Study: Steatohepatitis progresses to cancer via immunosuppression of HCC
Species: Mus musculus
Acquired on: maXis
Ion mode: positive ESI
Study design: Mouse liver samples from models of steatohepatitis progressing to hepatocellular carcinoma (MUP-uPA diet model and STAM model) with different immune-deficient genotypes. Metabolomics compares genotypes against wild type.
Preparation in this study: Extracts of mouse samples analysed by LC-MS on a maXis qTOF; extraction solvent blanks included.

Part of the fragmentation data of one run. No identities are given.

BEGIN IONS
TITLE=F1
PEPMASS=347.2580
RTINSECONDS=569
85.099 2
86.095 1
101.058 1
111.121 1
112.030 2
118.068 1
125.132 1
127.149 1
185.100 1
191.891 1
193.136 1
223.052 2
231.149 7
237.109 1
239.238 5
257.252 1
285.132 1
289.224 2
303.200 2
305.190 1
307.271 2
311.297 2
313.277 8
314.189 1
327.265 1
327.763 1
331.217 4
331.248 2
331.283 4
331.313 1
335.219 1
341.241 1
345.094 1
345.203 2
345.238 2
347.258 100
END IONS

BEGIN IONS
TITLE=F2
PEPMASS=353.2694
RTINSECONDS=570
123.082 4
135.121 3
147.989 3
149.135 3
151.116 4
151.149 2
167.035 3
184.073 9
186.078 2
205.125 3
219.123 3
220.198 3
232.145 3
245.227 3
253.082 3
253.157 3
259.007 3
263.244 4
264.268 9
277.179 3
278.291 3
302.218 3
303.157 3
309.712 2
312.234 5
313.212 4
323.674 4
331.221 4
333.292 3
335.751 3
343.118 4
343.296 6
344.229 4
351.254 6
351.755 3
353.266 100
END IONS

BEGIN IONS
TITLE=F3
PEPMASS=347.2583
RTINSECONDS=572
75.038 2
85.104 2
93.019 2
93.054 3
112.029 5
126.077 2
130.996 3
135.117 2
150.014 1
177.126 3
210.130 3
223.051 3
224.092 2
231.145 6
234.158 2
239.239 6
240.240 2
257.247 2
261.179 3
264.270 1
279.243 3
313.206 3
313.273 11
314.278 1
331.215 5
331.284 1
332.200 3
338.404 2
344.088 2
345.219 1
345.245 3
347.259 100
END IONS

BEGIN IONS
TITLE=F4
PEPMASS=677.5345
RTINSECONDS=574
231.146 3
311.260 3
313.208 4
331.221 2
347.258 100
348.261 15
349.272 9
350.263 17
350.760 6
351.270 2
353.268 39
512.394 2
515.398 8
515.904 5
537.493 6
551.325 2
674.464 5
675.484 8
675.562 2
END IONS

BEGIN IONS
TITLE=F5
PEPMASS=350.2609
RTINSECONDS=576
81.068 3
83.090 4
85.101 5
97.104 8
106.065 3
112.028 8
121.035 4
131.004 5
133.107 6
144.188 3
149.017 13
151.118 3
153.883 4
167.023 6
201.169 3
221.234 5
223.048 5
227.027 3
231.144 14
239.239 44
240.241 19
241.121 4
261.850 3
308.322 4
312.854 5
313.207 12
313.275 39
314.240 3
314.278 16
331.218 39
331.295 12
332.221 9
332.285 15
332.319 4
348.263 12
350.261 100
END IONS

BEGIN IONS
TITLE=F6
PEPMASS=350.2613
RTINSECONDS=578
75.044 3
105.070 5
106.069 5
131.008 3
147.113 3
149.017 4
155.085 3
173.136 3
183.086 4
202.124 4
223.053 8
231.143 6
233.127 3
239.240 34
249.178 4
257.192 3
266.128 4
275.265 3
288.182 4
294.130 4
295.200 4
307.193 5
312.878 3
313.204 9
313.275 33
314.310 3
319.220 4
329.248 8
331.217 18
331.285 21
332.283 4
333.228 4
340.253 5
348.216 3
348.271 12
350.262 100
END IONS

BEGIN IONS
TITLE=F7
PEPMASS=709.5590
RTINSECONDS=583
184.076 50
185.078 4
353.268 100
354.272 22
355.274 3
363.269 3
379.283 78
380.288 17
706.543 13
707.544 6
END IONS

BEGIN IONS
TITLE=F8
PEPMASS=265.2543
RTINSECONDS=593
81.073 5
83.089 3
93.070 2
95.084 7
96.088 6
97.101 10
99.075 3
106.065 5
107.071 6
109.095 2
111.083 3
111.116 3
119.088 3
121.101 7
122.103 5
129.067 2
129.989 4
133.102 3
135.119 7
139.115 4
149.130 2
151.153 7
155.145 3
177.000 3
179.110 3
191.187 4
192.177 3
205.097 4
207.133 3
223.066 2
244.740 3
245.166 3
246.229 2
247.242 8
248.257 2
265.254 100
END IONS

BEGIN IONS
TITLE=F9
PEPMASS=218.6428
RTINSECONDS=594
79.055 12
81.068 11
82.982 5
100.987 14
107.086 10
111.116 11
112.992 9
121.104 7
131.002 35
138.124 12
140.003 7
149.013 74
149.133 9
151.044 9
153.005 9
160.082 6
161.064 13
165.168 13
167.024 30
171.021 8
176.947 5
185.033 8
200.126 15
207.136 100
216.128 9
217.108 35
END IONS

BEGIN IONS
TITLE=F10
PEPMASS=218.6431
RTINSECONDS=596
83.050 7
98.973 10
109.099 7
111.115 15
112.993 16
116.986 8
121.102 10
131.007 22
135.116 9
137.131 9
145.100 10
147.119 8
149.015 55
150.018 8
151.015 7
158.061 7
162.046 8
167.025 29
198.129 9
207.133 100
207.773 20
216.140 25
217.077 8
217.107 60
END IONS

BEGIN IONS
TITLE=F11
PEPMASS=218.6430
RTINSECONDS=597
79.055 12
83.086 15
85.100 13
95.085 14
109.104 10
111.114 17
114.944 27
121.103 6
130.087 14
131.002 45
135.117 10
135.132 12
137.010 11
149.015 63
149.138 12
150.012 14
167.023 24
168.027 16
174.115 11
177.005 10
185.037 18
198.130 32
207.132 100
209.124 17
216.135 16
217.059 9
217.105 29
END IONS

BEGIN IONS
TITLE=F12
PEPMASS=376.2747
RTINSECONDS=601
93.067 4
95.083 2
97.101 3
109.104 4
111.119 5
112.142 2
121.102 5
131.002 5
135.120 4
149.135 4
153.130 6
163.152 2
167.152 3
207.132 2
215.045 3
223.048 5
244.159 4
247.242 3
248.246 2
250.182 2
262.148 2
265.255 47
266.259 9
283.273 3
320.801 2
321.213 8
339.220 20
339.293 22
340.227 11
340.297 3
357.232 9
357.296 21
358.254 4
358.307 8
374.289 4
376.276 100
END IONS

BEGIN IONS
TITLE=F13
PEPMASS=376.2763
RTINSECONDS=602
84.088 5
97.099 8
112.030 17
121.073 10
121.094 5
122.101 6
123.114 6
131.004 9
135.121 9
149.011 14
149.038 5
149.131 11
153.124 4
160.084 6
165.181 6
167.026 9
203.065 6
223.049 15
225.043 6
242.060 6
244.149 17
265.260 28
266.253 9
308.378 5
321.206 12
339.220 45
339.285 10
340.226 6
340.302 8
353.272 6
357.236 21
357.305 16
358.299 5
374.212 6
374.314 5
376.278 100
END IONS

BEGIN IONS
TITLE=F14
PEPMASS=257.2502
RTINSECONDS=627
83.089 26
89.058 43
95.088 19
103.076 13
121.106 18
146.091 17
173.158 13
174.104 27
195.121 20
216.086 13
219.212 18
257.252 100
END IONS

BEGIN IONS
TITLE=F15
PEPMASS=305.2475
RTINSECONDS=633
121.100 7
144.081 7
147.120 7
166.126 9
175.150 7
177.159 7
188.111 7
203.082 8
237.116 4
272.198 5
281.906 13
303.295 3
305.244 100
END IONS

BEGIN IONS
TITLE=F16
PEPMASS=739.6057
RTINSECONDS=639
184.075 64
185.077 10
186.079 3
361.277 6
378.279 3
379.285 4
381.299 100
382.304 20
597.528 2
601.518 4
680.504 2
735.570 5
736.576 7
737.575 3
END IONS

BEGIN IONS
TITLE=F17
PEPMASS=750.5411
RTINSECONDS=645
83.085 4
86.098 11
97.100 6
119.083 7
121.102 7
125.001 12
135.119 10
146.984 83
157.103 4
161.138 5
164.992 5
184.075 100
185.080 9
186.080 5
219.210 6
305.283 4
361.278 43
362.280 12
387.292 7
390.279 20
439.230 5
549.488 32
550.495 9
571.471 42
572.477 8
609.522 21
610.533 6
611.546 18
612.536 10
695.461 59
696.477 11
747.520 8
747.606 25
748.516 17
748.590 14
750.546 73
END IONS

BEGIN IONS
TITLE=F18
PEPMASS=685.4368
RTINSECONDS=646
86.098 2
123.118 2
131.085 3
187.149 3
214.214 2
215.143 2
242.129 2
250.255 2
256.148 4
279.229 2
313.272 3
322.240 2
329.087 2
353.261 2
359.116 2
440.209 2
472.048 2
478.334 2
497.277 2
611.353 7
611.688 7
612.019 2
618.018 2
664.452 2
665.446 4
682.456 2
682.511 2
682.554 4
682.738 3
683.056 4
683.339 3
683.412 4
683.474 3
683.513 3
683.563 5
685.435 100
END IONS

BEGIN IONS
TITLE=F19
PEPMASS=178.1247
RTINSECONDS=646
97.075 9
119.049 29
121.066 7
178.126 100
END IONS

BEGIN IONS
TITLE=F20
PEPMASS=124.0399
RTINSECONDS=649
80.050 3
124.040 100
END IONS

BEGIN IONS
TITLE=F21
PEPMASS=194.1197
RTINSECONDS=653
135.046 39
140.947 6
151.081 5
172.977 10
176.100 11
194.122 100
END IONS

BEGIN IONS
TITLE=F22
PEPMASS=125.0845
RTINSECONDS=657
80.049 55
108.044 61
116.962 77
120.019 100
END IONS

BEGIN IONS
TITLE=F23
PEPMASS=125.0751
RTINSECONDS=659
80.041 100
121.954 48
END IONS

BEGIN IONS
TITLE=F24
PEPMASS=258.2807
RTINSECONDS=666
111.080 6
160.138 6
175.106 7
215.144 6
218.162 6
251.907 6
256.262 13
258.281 100
END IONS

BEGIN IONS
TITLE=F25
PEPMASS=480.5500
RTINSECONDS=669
93.069 2
106.065 13
107.070 4
116.072 2
125.042 2
125.098 3
138.039 2
153.056 2
173.143 2
199.175 2
211.020 2
256.288 2
283.270 2
287.158 2
299.008 2
300.291 2
305.218 2
308.257 2
315.279 2
324.286 3
337.261 2
341.173 2
341.295 2
342.286 3
343.283 2
358.737 2
390.333 2
434.273 2
434.355 2
447.296 2
460.310 2
461.358 2
477.060 2
478.349 2
478.388 2
480.551 100
END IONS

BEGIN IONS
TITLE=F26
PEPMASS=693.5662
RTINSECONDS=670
125.097 3
132.104 4
183.120 2
184.077 10
273.190 2
279.235 4
284.290 2
285.243 2
300.248 2
324.195 2
331.036 2
358.149 2
374.265 3
376.845 2
398.331 2
401.348 2
410.278 2
417.364 2
419.255 2
422.338 2
426.272 3
460.442 2
523.362 2
531.484 2
537.489 4
538.424 2
545.306 2
551.506 15
552.522 8
615.378 2
674.500 2
690.485 7
690.551 12
691.510 12
691.564 8
693.563 100
END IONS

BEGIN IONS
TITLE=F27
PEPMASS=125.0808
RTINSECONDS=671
80.046 27
108.046 15
115.964 15
122.024 12
125.077 100
END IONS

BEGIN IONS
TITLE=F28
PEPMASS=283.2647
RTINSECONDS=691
84.081 36
95.083 24
97.103 64
121.104 28
125.099 49
129.094 17
136.124 39
137.137 41
139.108 29
149.136 47
153.129 22
154.067 29
165.169 22
213.186 12
219.210 27
237.221 100
239.240 44
END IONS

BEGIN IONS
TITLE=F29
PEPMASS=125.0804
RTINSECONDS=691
80.050 8
84.083 18
84.959 17
97.040 15
106.056 9
115.948 7
125.083 100
END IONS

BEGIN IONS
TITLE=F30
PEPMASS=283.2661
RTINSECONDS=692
79.055 64
84.088 52
93.073 55
97.100 55
121.081 62
162.038 45
177.049 60
185.153 55
208.156 48
219.212 95
225.141 52
227.017 48
237.219 100
238.230 93
265.257 38
266.285 64
267.291 52
280.915 40
281.301 55
END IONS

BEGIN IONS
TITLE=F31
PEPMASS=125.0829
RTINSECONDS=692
83.059 32
125.080 100
END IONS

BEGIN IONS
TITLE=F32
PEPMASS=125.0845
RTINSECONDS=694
83.064 14
125.083 100
END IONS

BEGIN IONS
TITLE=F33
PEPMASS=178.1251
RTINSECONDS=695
112.087 7
119.050 18
120.054 5
122.072 7
138.106 8
148.088 6
153.957 7
178.128 100
END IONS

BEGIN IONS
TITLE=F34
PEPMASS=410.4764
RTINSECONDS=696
81.071 3
109.101 12
115.095 2
127.005 2
127.103 2
127.118 2
132.997 2
137.000 2
140.988 2
179.018 2
182.998 2
184.074 5
188.050 2
193.034 4
193.064 3
201.046 2
214.257 3
226.046 1
228.048 1
228.945 2
229.940 2
240.077 2
242.057 2
244.037 2
245.088 3
267.267 6
295.286 2
337.162 2
338.172 4
378.207 2
393.325 1
393.363 3
397.365 2
408.726 2
408.813 3
410.474 100
END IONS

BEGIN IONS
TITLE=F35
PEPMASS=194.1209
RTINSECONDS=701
135.046 38
135.119 6
177.069 7
194.120 100
END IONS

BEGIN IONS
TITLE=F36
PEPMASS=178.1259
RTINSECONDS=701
119.060 8
133.033 8
135.977 4
178.125 100
END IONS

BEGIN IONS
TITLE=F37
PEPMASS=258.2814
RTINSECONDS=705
85.087 11
86.094 8
143.980 9
230.113 6
258.284 100
END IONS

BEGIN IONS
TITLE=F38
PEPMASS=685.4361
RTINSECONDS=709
135.120 1
171.979 1
175.155 2
184.075 22
195.121 1
209.132 1
223.133 1
223.162 1
233.179 2
249.264 1
299.260 1
311.254 1
312.260 1
313.277 1
317.228 1
324.177 1
325.275 3
339.292 3
384.150 1
447.395 1
454.330 1
496.269 2
502.409 1
555.520 1
608.416 1
625.488 1
643.302 4
644.306 3
664.479 2
665.452 2
681.532 1
682.550 2
682.620 1
683.422 1
683.524 4
685.435 100
END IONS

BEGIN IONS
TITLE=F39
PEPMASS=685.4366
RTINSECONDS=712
81.037 1
95.086 1
108.083 1
118.090 1
125.002 2
184.075 28
210.125 1
236.093 2
265.222 2
266.281 1
296.905 1
299.265 1
311.262 1
313.277 2
325.222 1
331.257 2
339.288 2
347.258 2
377.274 1
407.297 1
429.251 1
497.276 1
547.505 2
553.344 1
608.409 1
643.289 3
665.456 3
669.531 1
672.470 2
682.495 2
682.529 2
682.565 2
683.464 2
683.533 4
685.439 100
END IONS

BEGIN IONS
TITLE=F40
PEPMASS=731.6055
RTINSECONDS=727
125.000 4
184.075 100
185.079 6
687.449 3
731.608 27
END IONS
